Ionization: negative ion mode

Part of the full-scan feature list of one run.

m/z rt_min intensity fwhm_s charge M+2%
206.831 17.89 5.1e1 7 - -
143.869 17.89 5.1e1 5 - -
125.875 17.90 1.7e2 7 - -
141.871 17.90 5.6e1 6 - -
126.884 17.91 8.1e1 8 - -
128.880 17.91 6.3e1 9 - -
207.837 17.92 5.4e1 7 - -
253.842 17.94 5.8e1 9 - -
297.832 17.94 6.9e1 9 - -
170.873 17.94 5.0e1 6 - -
180.901 17.95 6.5e1 10 - -
136.912 17.96 7.2e1 7 - -
262.862 17.97 9.6e1 6 - -
180.905 17.97 9.6e1 7 - -
218.872 17.97 6.8e1 7 - -
420.795 17.97 4.7e1 11 - -
352.857 17.98 6.4e1 15 - -
453.784 17.99 5.4e1 5 - -
263.870 18.00 1.0e2 16 1 -
570.717 18.00 8.1e1 16 - -
615.708 18.00 4.7e1 4 - -
102.950 18.01 1.6e2 16 - -
217.865 18.01 9.5e1 10 - -
453.790 18.01 6.1e1 15 - -
190.930 18.02 1.4e2 14 - -
173.873 18.02 9.1e1 17 - -
541.710 18.02 5.0e1 8 - -
469.780 18.03 5.2e1 5 - -
146.940 18.04 1.1e2 17 - -
469.789 18.04 5.3e1 7 - -
174.879 18.05 5.5e1 17 - -
307.861 18.05 1.3e2 14 - -
218.866 18.15 4.8e1 3 - -
190.929 18.21 7.2e1 4 - -
217.862 18.21 4.9e1 6 - -
137.011 18.36 5.6e1 64 - -
137.009 19.16 5.3e1 5 - -
137.014 19.24 4.7e1 5 - -
